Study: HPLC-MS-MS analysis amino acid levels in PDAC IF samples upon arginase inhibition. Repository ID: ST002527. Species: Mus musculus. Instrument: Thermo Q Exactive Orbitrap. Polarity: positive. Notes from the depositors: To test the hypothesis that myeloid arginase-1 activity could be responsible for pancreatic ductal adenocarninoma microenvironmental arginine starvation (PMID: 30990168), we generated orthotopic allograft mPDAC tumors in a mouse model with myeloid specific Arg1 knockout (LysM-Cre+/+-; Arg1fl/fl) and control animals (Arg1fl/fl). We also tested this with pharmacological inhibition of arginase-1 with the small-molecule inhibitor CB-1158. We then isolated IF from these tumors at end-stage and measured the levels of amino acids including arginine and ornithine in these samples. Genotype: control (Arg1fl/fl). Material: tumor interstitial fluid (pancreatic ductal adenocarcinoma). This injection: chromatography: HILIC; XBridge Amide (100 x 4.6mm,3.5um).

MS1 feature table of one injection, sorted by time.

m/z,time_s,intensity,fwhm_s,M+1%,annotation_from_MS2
118.083,467,2.0e6,6,-,
136.940,467,1.3e6,20,-,
120.966,467,1.0e6,21,-,
204.123,470,1.4e8,11,9,C9H18NO4+
221.186,470,5.9e7,9,10,
226.105,470,4.4e6,10,9,
242.079,470,4.2e6,10,9,
222.055,470,9.2e5,27,-,
247.201,470,9.0e5,9,15,
83.060,471,4.6e6,9,-,
191.105,471,2.0e6,11,-,
307.222,471,1.9e6,6,10,
241.049,471,1.1e6,30,-,
104.107,473,3.3e8,14,-,C5H14NO [M]+
192.108,473,3.5e7,11,-,
124.100,473,2.7e7,6,-,
182.081,473,2.6e7,11,9,C9H12NO3+
243.183,473,5.2e6,7,11,
148.097,473,2.4e6,11,6,
174.085,473,2.2e6,10,-,
136.076,473,2.0e6,11,8,
165.054,473,1.9e6,11,9,
185.959,473,1.5e6,7,-,
248.149,473,1.4e6,11,11,
105.104,473,1.1e6,31,-,
207.206,473,1.0e6,7,-,
104.110,474,2.4e6,17,-,
145.099,474,2.1e6,11,-,
317.122,474,1.4e6,9,-,
77.091,476,3.5e6,7,-,
126.016,476,1.4e6,14,-,
124.100,477,4.1e7,9,0,
105.110,477,1.8e7,27,2,
72.081,477,9.0e6,9,4,
138.055,477,3.6e6,10,8,
123.097,477,1.3e6,13,-,
493.129,477,1.3e6,9,16,
167.048,479,2.1e7,6,4,
132.102,479,1.3e7,11,-,
148.004,479,8.2e6,19,3,
163.978,479,7.4e6,19,2,
104.071,479,6.1e6,6,5,
122.084,479,5.7e6,4,-,
243.100,479,5.2e6,10,8,
249.114,479,2.0e6,10,-,
398.032,479,1.7e6,14,7,
414.007,479,1.1e6,16,-,
77.091,480,2.9e6,8,-,
126.022,481,5.5e8,13,0,
251.036,481,4.8e7,11,3,
143.048,481,3.3e7,11,2,
376.050,481,1.6e7,11,6,
127.025,481,1.2e7,13,-,
127.021,481,3.5e6,13,-,
393.077,481,3.1e6,10,6,
108.011,481,2.1e6,13,-,
127.019,483,1.9e6,11,-,
75.076,483,1.5e6,6,-,
104.107,484,2.6e8,21,-,C5H14NO [M]+
116.065,484,9.7e5,11,-,
117.074,486,1.7e7,7,-,
70.065,486,1.1e7,7,-,
247.099,486,1.7e6,10,-,
241.085,487,6.9e6,10,8,
491.114,487,1.6e6,9,15,
116.070,489,3.1e8,11,0,C5H10NO2+
122.084,489,9.9e7,11,-,
117.074,489,1.8e7,6,2,
130.086,489,4.9e6,11,6,
121.081,489,3.1e6,11,-,
70.065,490,1.1e7,7,4,
247.057,490,4.2e6,9,7,
75.076,490,2.6e6,10,-,
116.074,491,1.7e6,14,-,
355.110,491,9.6e5,10,10,
104.071,493,2.4e6,9,-,
230.095,497,3.3e7,13,9,
268.051,497,1.5e7,11,8,
252.077,497,6.9e6,9,7,
186.106,497,1.1e6,11,11,
289.144,499,1.0e6,10,12,
282.119,501,1.4e6,10,12,
90.055,503,5.8e6,7,-,
79.990,503,1.3e6,27,-,
146.165,503,1.1e6,17,9,
104.104,503,9.8e5,16,-,
241.154,504,4.0e6,16,12,
122.081,504,2.7e6,16,4,
310.113,506,2.0e6,10,12,
104.111,506,1.0e6,11,-,
124.100,507,2.2e6,20,-,
175.107,507,1.9e6,11,-,
146.081,507,1.8e6,14,7,
247.166,507,1.1e6,14,12,
81.045,508,1.4e6,56,7,
110.027,510,1.1e7,11,2,
184.094,510,3.4e6,10,8,
64.016,510,2.2e6,18,-,
132.067,511,1.5e7,11,5,
200.068,511,3.4e6,11,8,
162.112,513,4.9e8,13,8,C7H16NO3+
90.055,513,9.3e7,6,-,
323.217,513,4.0e6,10,17,
265.212,513,1.8e6,9,12,
163.110,513,1.7e6,13,-,
170.032,514,1.4e7,11,4,
154.059,514,1.1e7,11,4,
94.062,514,9.6e6,13,-,
133.074,514,5.4e6,13,4,
132.081,514,2.6e6,14,-,
136.048,514,2.4e6,10,-,
132.083,514,1.9e6,11,-,
293.181,514,1.3e6,10,12,
285.127,514,9.7e5,9,-,
132.077,516,5.6e8,13,0,
263.146,516,3.2e7,10,8,
133.080,516,2.5e7,13,1,
90.055,517,8.1e7,9,3,
131.082,517,1.4e6,16,-,
132.082,518,3.9e6,13,-,
411.161,518,1.2e6,7,-,
120.065,520,3.4e7,11,4,C4H10NO3+
296.065,520,3.0e7,13,8,
280.092,520,2.4e7,13,7,
114.066,520,7.9e6,10,-,
419.215,520,2.4e6,9,17,
308.090,520,1.5e6,11,15,
389.179,521,5.4e7,10,12,
125.076,521,1.6e7,11,-,
74.060,521,1.7e6,16,-,
132.102,523,5.6e6,10,-,C6H14NO2+
172.067,523,1.9e6,11,-,
166.053,523,1.5e6,11,-,
90.091,523,1.4e6,21,-,
326.107,523,1.2e6,11,11,
184.073,524,1.5e6,14,-,
258.110,525,7.7e8,14,9,
148.060,525,3.9e8,11,6,glutamic acid; C5H9NO4 [M+H]+
154.074,525,1.9e7,10,-,
84.044,525,4.8e6,7,4,
102.055,525,4.3e6,13,5,
316.163,525,4.2e6,13,10,
136.064,525,1.4e6,9,-,
229.154,525,1.2e6,34,20,
64.526,525,1.1e6,10,-,
118.061,527,9.7e6,13,2,
149.057,527,1.4e6,10,-,
375.163,527,1.2e6,10,-,
76.076,528,6.9e6,4,-,
147.076,530,2.1e8,6,0,
130.050,530,1.0e8,9,5,
76.039,530,1.1e7,13,2,
116.070,530,9.0e6,26,-,C5H10NO2+
171.076,530,5.1e6,16,7,
333.178,530,4.2e6,10,13,
84.044,530,4.1e6,9,5,
473.165,530,1.9e6,9,13,
146.117,531,6.5e7,4,0,
137.071,531,5.9e6,23,7,
104.070,531,2.9e6,11,4,
169.058,531,1.2e6,11,-,
162.076,533,8.7e6,10,6,
362.131,533,2.3e6,10,-,
147.070,533,1.5e6,10,-,
216.063,534,7.7e7,11,5,
134.045,534,2.3e7,10,4,C4H7NO4 [M+H]+
76.076,534,2.2e7,10,3,
148.079,534,1.4e7,11,1,
348.069,534,4.3e6,13,10,
431.118,534,3.1e6,8,11,
238.045,534,3.0e6,11,6,
139.055,534,3.0e6,10,-,
198.052,534,2.7e6,11,6,
148.073,534,1.9e6,10,-,
260.052,534,1.7e6,10,-,
147.082,534,1.7e6,11,-,
149.080,534,1.3e6,11,-,
101.071,534,1.3e6,11,-,
147.081,534,1.2e6,13,-,
146.117,536,1.0e8,7,0,
151.144,536,2.4e7,10,6,
114.066,536,1.2e7,27,5,
147.121,536,8.1e6,10,3,
132.102,536,6.0e6,34,-,C6H14NO2+
83.060,536,5.9e6,36,-,
170.092,536,2.3e6,16,8,
156.073,536,9.6e5,23,-,
90.055,537,1.2e7,6,-,
156.077,538,5.8e7,10,6,histidine; C6H9N3O2 [M+H]+
165.088,538,5.4e7,10,-,
254.019,538,8.8e6,10,5,
110.057,538,3.2e6,7,-,
185.032,538,2.6e6,13,6,
118.079,538,2.2e6,10,-,
173.021,538,2.1e6,11,-,
110.071,538,1.7e6,9,7,
396.175,538,1.6e6,7,-,
160.133,540,1.7e8,10,9,
181.119,540,1.1e8,11,1,
164.093,540,2.4e7,11,2,
133.061,540,1.9e7,10,3,
176.103,540,1.3e7,11,5,
90.055,540,1.0e7,10,-,
106.050,540,6.3e6,13,3,C3H7NO3 [M+H]+
203.101,540,3.4e6,9,-,
180.116,540,3.3e6,10,-,
159.076,540,2.9e6,10,7,
182.117,540,1.3e6,11,-,
117.084,540,1.1e6,11,-,
361.231,540,9.8e5,7,-,
219.075,541,5.1e7,10,1,
214.059,541,5.8e6,10,6,
126.102,541,2.2e6,29,6,
203.044,541,1.9e6,9,-,
194.032,541,1.7e6,10,7,
218.072,541,1.6e6,10,-,
291.974,541,1.2e6,10,-,
146.165,541,1.2e6,7,6,
203.223,541,1.1e6,7,-,
222.988,543,1.2e6,14,7,
257.031,544,8.7e6,10,1,
198.089,544,7.7e6,7,8,
248.932,544,2.3e6,14,4,
208.972,544,2.2e6,11,4,
137.943,544,2.0e6,6,-,
120.103,544,1.8e6,16,-,
184.073,544,1.3e6,6,-,
252.014,544,1.1e6,10,-,
200.068,544,1.0e6,7,-,
79.990,546,1.5e7,11,-,
166.951,546,4.3e6,6,-,
181.961,546,3.7e6,10,5,
185.968,546,1.6e6,10,-,
231.988,546,1.1e6,13,-,
394.042,546,1.1e6,13,13,
355.008,548,1.2e6,10,-,
118.086,550,2.7e6,20,-,C5H12NO2+
479.056,550,2.3e6,10,17,
165.967,550,1.4e6,17,-,
151.951,550,1.1e6,16,-,
381.079,550,1.1e6,14,14,
62.060,550,1.0e6,32,-,
286.888,550,8.9e5,13,-,
176.875,551,7.6e6,14,1,
166.951,551,6.3e6,13,4,
94.930,551,3.2e6,19,-,
264.927,551,9.3e5,13,-,
112.896,553,3.8e6,14,-,
290.883,553,1.6e6,11,6,
136.940,554,2.4e8,19,2,
234.917,554,1.2e8,14,4,
332.894,554,6.4e7,11,6,
79.990,554,1.7e7,7,2,
430.870,554,1.6e7,10,7,
318.878,554,2.2e6,11,6,
122.924,554,2.0e6,17,-,
238.913,554,1.8e6,14,4,
220.901,554,1.6e6,13,-,
336.889,554,1.6e6,11,8,
212.842,554,1.6e6,10,-,
308.849,554,1.2e6,11,-,
140.936,554,1.2e6,19,-,
114.893,554,1.1e6,19,-,
174.886,556,9.5e5,10,-,
64.016,558,6.7e6,6,-,
316.920,560,5.4e7,10,6,
414.897,560,1.6e7,10,7,
137.943,560,4.5e6,11,-,
136.935,560,1.4e6,20,-,
302.904,560,1.4e6,9,-,
274.909,560,1.2e6,10,-,
218.943,561,9.4e7,10,4,
398.923,561,2.2e7,9,8,
79.990,561,1.8e7,6,-,
64.016,561,1.7e7,4,-,
496.900,561,5.4e6,9,7,
160.901,561,3.1e6,11,-,
480.926,563,1.1e7,10,11,
286.930,563,1.6e6,10,-,
258.936,563,1.5e6,10,-,
180.987,563,1.2e6,14,-,
300.946,564,7.1e7,11,7,
120.966,564,6.1e7,17,2,
382.949,564,3.3e7,11,8,
150.977,564,1.9e6,14,-,
161.993,564,1.6e6,16,7,
324.907,564,1.3e6,10,-,
464.952,566,1.9e7,10,10,
104.992,567,1.2e8,9,-,
202.969,567,1.0e8,19,4,
270.956,567,2.4e6,17,8,
260.928,567,9.0e5,21,-,
284.972,569,1.3e8,20,6,
366.975,569,5.6e7,21,8,
64.016,569,5.4e7,9,-,
448.978,569,3.0e7,24,11,
242.962,569,2.1e6,67,-,
308.933,569,1.8e6,63,-,
352.959,569,1.0e6,16,10,
390.936,569,9.3e5,61,-,
104.988,571,1.1e6,11,-,
104.997,571,9.7e5,20,-,
64.016,573,5.7e7,7,-,
104.107,573,3.7e6,13,-,
254.983,576,4.6e6,42,-,
228.022,576,3.2e6,48,-,
268.986,576,2.0e6,40,-,
186.986,576,2.0e6,18,-,
268.983,576,1.9e6,47,-,
336.985,576,1.6e6,41,-,
90.977,576,1.2e6,51,-,
435.008,577,1.5e6,41,-,
147.022,578,1.8e6,54,12,
64.016,581,6.3e7,11,2,
105.042,581,2.9e7,33,4,
434.007,581,6.6e6,41,-,
187.002,581,1.4e6,23,-,
104.992,585,2.1e8,26,-,
64.016,585,6.1e7,13,-,
106.996,585,9.1e5,54,-,
186.995,587,2.8e8,50,5,
268.998,587,2.6e8,47,7,
351.001,587,1.0e8,47,9,
433.004,587,6.4e7,41,-,
164.930,587,2.8e6,54,-,
299.008,587,1.5e6,41,9,
172.980,587,1.5e6,50,-,
246.933,587,1.3e6,51,-,
418.988,587,1.0e6,42,-,
328.935,588,1.2e6,44,-,
64.017,588,1.1e6,20,-,
217.006,590,1.1e6,48,-,
135.003,591,4.4e6,53,4,
186.987,591,1.9e6,21,-,
244.954,591,1.8e6,52,-,
104.992,593,2.1e8,4,2,
146.019,593,4.1e7,42,-,
165.013,593,3.1e6,51,-,
186.987,594,1.8e6,26,-,
187.004,594,1.6e6,30,-,
82.026,595,9.8e5,54,-,
104.988,597,1.3e6,11,-,
62.982,597,1.1e6,13,-,
186.988,600,1.6e6,20,-,
187.004,603,1.4e6,23,-,
80.948,603,1.1e6,66,-,
105.042,607,2.4e7,6,-,
104.107,607,1.9e6,37,-,
456.965,607,1.5e6,45,-,
270.977,607,1.1e6,46,9,
64.016,608,5.1e7,6,-,
374.962,608,4.3e6,48,8,
142.026,610,2.7e6,17,-,
62.982,610,1.5e6,11,-,
64.016,611,5.2e7,13,-,
226.988,613,9.2e6,46,-,
292.959,613,8.1e6,50,5,
207.972,613,3.0e6,36,-,
289.975,613,1.3e6,34,-,
371.978,613,1.1e6,31,-,
185.990,614,4.2e6,38,-,
142.948,614,2.8e6,55,-,
64.016,615,3.7e7,10,-,
128.953,618,1.5e7,45,1,
250.949,620,9.4e5,16,-,
79.990,621,2.9e6,22,-,
62.982,621,1.9e6,19,-,
144.927,623,4.3e6,25,1,
310.040,623,3.2e6,15,8,
392.043,623,1.5e6,13,10,
106.971,623,1.0e6,36,-,
228.037,626,4.9e6,21,5,
164.008,626,4.0e6,41,-,
288.058,626,2.6e6,19,7,
78.956,626,1.1e6,32,-,
206.055,627,2.2e7,43,5,C5H14NNaO4P+
64.016,627,1.5e7,9,-,
126.102,628,1.5e6,12,6,
83.060,630,4.4e6,33,-,
112.087,631,1.2e7,13,6,
129.102,633,9.9e5,22,-,
104.107,634,3.4e6,63,5,
244.011,634,1.4e6,35,-,
142.026,636,9.2e6,27,2,
81.045,636,1.1e6,26,-,
64.016,639,5.6e6,10,-,
83.060,639,4.4e6,30,-,
222.029,646,7.4e6,50,-,
104.992,646,6.0e6,15,-,
83.060,646,4.3e6,9,-,
74.060,651,1.1e6,6,-,
60.045,651,9.6e5,100,-,
184.073,652,8.0e7,48,5,C5H15NO4P+
367.139,652,1.2e6,37,10,
74.060,658,9.3e5,29,-,
116.071,661,2.5e6,6,-,
90.055,661,2.4e6,13,-,
118.086,661,2.2e6,6,-,
116.071,670,2.3e6,20,-,C5H10NO2+
118.086,670,2.1e6,45,-,
